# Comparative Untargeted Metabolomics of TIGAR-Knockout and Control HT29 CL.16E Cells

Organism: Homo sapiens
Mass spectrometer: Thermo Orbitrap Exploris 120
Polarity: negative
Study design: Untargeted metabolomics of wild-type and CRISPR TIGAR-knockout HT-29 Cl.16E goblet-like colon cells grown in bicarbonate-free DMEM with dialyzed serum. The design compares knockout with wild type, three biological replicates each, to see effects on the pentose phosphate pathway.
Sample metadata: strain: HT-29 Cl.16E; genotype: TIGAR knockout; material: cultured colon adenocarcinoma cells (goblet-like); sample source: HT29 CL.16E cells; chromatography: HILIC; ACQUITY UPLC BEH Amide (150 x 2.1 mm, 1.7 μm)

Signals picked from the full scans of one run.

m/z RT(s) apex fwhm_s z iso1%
134.047 262 8.9e5 12 - -
196.994 262 7.9e5 2 - -
324.027 262 5.8e5 2 - -
173.987 262 4.6e5 3 - -
213.017 262 1.6e6 6 1 7
116.929 262 1.4e6 3 - -
533.113 262 9.4e5 2 1 21
293.045 262 7.7e5 10 - -
100.004 262 6.0e5 5 - -
119.017 262 5.6e6 8 - -
194.906 262 2.2e6 8 - -
313.115 262 4.6e5 3 - -
222.098 263 4.4e6 2 1 10
258.075 263 2.4e6 3 1 9
324.051 263 5.3e5 3 - -
221.067 263 6.8e5 4 - -
131.046 263 5.1e5 3 - -
124.007 264 1.9e6 3 - -
257.043 264 1.2e6 3 1 9
135.945 264 7.3e5 3 - -
265.083 264 5.6e5 3 - -
172.958 264 1.9e6 8 - -
116.929 264 1.4e6 1 - -
179.056 264 8.4e5 2 - -
166.018 264 2.2e6 2 - -
101.024 264 1.9e6 1 - -
71.014 264 7.9e5 3 - -
193.035 265 3.3e6 6 - -
101.024 265 2.0e6 3 - -
148.044 265 5.1e5 7 - -
124.007 266 2.5e6 3 - -
256.059 266 1.6e6 5 - -
218.103 266 9.7e5 2 - -
258.056 266 7.0e5 14 - -
398.104 266 7.0e5 4 - -
371.104 266 6.0e5 4 - -
300.067 266 4.8e5 1 - -
119.017 266 5.8e6 7 - -
163.025 266 1.5e6 7 - -
200.129 266 1.2e6 2 1 11
72.993 266 1.0e6 8 - -
339.199 266 1.0e6 10 1 15
325.184 266 7.0e5 12 - -
211.001 266 5.3e5 12 - -
393.072 266 5.3e5 3 - -
115.004 267 3.6e6 2 1 4
89.024 267 3.0e6 5 - -
113.024 267 1.3e6 6 - -
215.033 267 5.9e6 3 1 7
71.014 267 5.0e6 2 1 4
179.056 267 4.3e6 4 1 6
101.024 267 2.0e6 3 - -
367.105 267 1.9e6 3 1 13
116.929 267 1.5e6 3 - -
243.062 267 7.3e5 3 - -
336.033 267 1.2e6 4 1 14
133.014 267 4.7e5 11 - -
245.114 268 7.5e5 2 - -
135.945 268 6.7e5 2 - -
218.067 268 3.6e6 2 1 10
168.981 268 1.9e6 2 - -
87.009 268 1.5e6 5 - -
134.895 269 7.0e5 3 - -
112.961 269 1.9e6 5 - -
87.009 269 1.9e6 3 - -
324.027 269 6.5e5 3 - -
562.092 270 5.1e6 4 1 22
284.035 270 1.1e6 2 1 13
164.955 270 2.3e6 2 - -
101.024 270 1.6e6 3 - -
280.542 270 7.7e5 2 - -
172.958 271 1.6e6 3 - -
200.056 271 1.5e6 3 1 8
385.001 271 4.7e5 6 1 10
117.019 271 5.7e6 1 - -
135.945 271 6.4e5 42 - -
172.958 272 1.9e6 2 - -
124.007 272 3.8e6 1 - -
73.029 272 3.6e6 3 1 4
164.955 272 2.1e6 3 - -
134.895 272 1.1e6 1 - -
145.014 272 6.6e5 1 - -
211.001 272 6.1e5 16 - -
218.103 272 5.6e5 2 - -
215.033 272 5.5e5 1 - -
358.032 273 7.1e5 6 - -
536.113 273 5.2e5 3 - -
222.098 273 1.1e6 3 1 8
204.051 273 8.0e5 2 - -
99.009 273 7.3e5 5 - -
232.925 273 7.0e5 4 - -
258.075 273 6.3e5 2 - -
172.958 273 1.9e6 9 - -
95.980 273 9.8e5 18 - -
112.961 274 2.0e6 2 - -
116.929 274 1.3e6 5 - -
278.088 274 8.2e5 3 - -
318.077 274 3.1e6 2 1 14
87.020 274 1.2e6 8 - -
170.046 274 1.2e6 1 - -
314.065 274 6.5e5 4 - -
163.025 274 6.4e5 8 - -
318.040 275 1.2e6 9 - -
144.067 275 5.4e5 3 - -
518.102 275 4.9e5 10 1 29
128.035 275 2.2e6 4 1 7
231.099 275 9.2e5 2 1 10
197.093 275 8.6e5 48 - -
275.034 275 5.2e5 7 - -
292.061 275 9.7e5 4 1 11
378.151 276 1.8e6 3 1 16
144.967 276 6.6e5 1 - -
93.009 276 5.6e5 1 - -
91.030 276 5.4e5 2 - -
112.961 276 1.8e6 1 - -
165.034 276 1.3e6 2 - -
533.113 276 1.2e6 6 1 25
116.072 276 5.7e5 2 - -
167.997 277 1.0e6 5 - -
72.993 277 5.4e5 5 - -
87.009 277 2.8e6 9 - -
124.007 277 1.9e6 1 - -
551.076 277 5.2e5 5 - -
103.004 277 1.6e6 6 - -
462.092 278 7.7e5 3 1 20
433.194 278 5.1e5 2 - -
290.088 278 4.7e5 5 - -
74.025 278 8.6e5 5 - -
286.068 278 5.4e5 6 - -
112.961 278 1.8e6 3 - -
384.152 278 1.4e6 2 - -
138.971 279 1.3e6 2 - -
287.034 279 6.3e5 9 - -
259.039 279 5.4e5 5 - -
298.070 279 5.4e5 2 - -
371.104 279 5.2e5 5 - -
129.019 279 4.0e6 2 1 4
218.103 279 1.6e6 2 - -
331.044 279 7.3e5 9 - -
74.025 279 9.3e5 3 - -
211.997 279 6.5e5 2 - -
324.051 279 3.7e6 3 1 11
194.906 279 2.7e6 4 - -
562.092 279 2.2e6 3 1 26
305.064 279 2.1e6 3 1 10
306.048 279 1.6e6 9 1 15
226.083 279 1.4e6 4 1 10
252.063 279 1.3e6 3 1 9
202.083 279 1.0e6 2 - -
307.041 279 6.7e5 9 - -
214.083 279 6.6e5 2 - -
286.050 280 2.3e6 4 1 14
256.040 280 1.5e6 2 1 11
116.929 280 1.2e6 4 - -
240.063 280 1.2e6 3 1 12
282.042 280 1.2e6 4 - -
242.078 280 9.5e5 7 1 13
133.014 280 8.9e5 8 - -
260.071 280 8.4e5 4 - -
306.057 280 8.1e5 3 - -
165.019 280 7.4e5 12 - -
300.030 280 5.1e5 2 - -
280.104 280 1.1e6 13 - -
208.935 280 5.1e5 5 - -
261.055 280 4.9e5 6 - -
112.961 280 1.8e6 2 - -
326.043 280 5.9e5 5 - -
259.005 280 5.8e5 3 - -
114.020 281 3.0e6 1 - -
88.040 281 2.5e6 1 - -
580.103 281 1.7e6 3 1 19
424.579 281 1.4e6 3 2 30
850.165 281 8.9e5 3 1 31
242.044 281 6.8e5 2 - -
124.007 281 2.8e6 1 - -
164.955 281 2.3e6 7 - -
156.030 281 1.8e6 1 - -
134.895 281 1.5e6 1 - -
136.892 281 5.1e5 2 - -
130.051 281 5.4e6 2 1 5
114.020 281 5.3e6 2 1 7
88.040 281 4.5e6 2 1 3
257.078 281 3.4e6 2 1 10
115.004 281 1.7e6 2 - -
112.040 281 8.6e5 2 - -
408.162 281 5.2e5 4 1 23
561.108 281 4.8e5 3 1 13
479.109 281 4.6e5 2 - -
112.961 282 1.9e6 1 - -
305.069 282 9.0e5 4 1 7
164.955 282 2.2e6 2 - -
243.028 282 5.5e5 2 - -
101.024 283 1.9e6 2 1 5
258.073 283 2.0e6 3 1 9
231.062 283 1.4e6 2 - -
124.007 284 1.7e6 2 - -
134.895 284 9.7e5 3 - -
217.049 284 6.2e5 2 - -
181.072 284 6.0e6 4 1 7
261.073 284 1.1e6 2 1 10
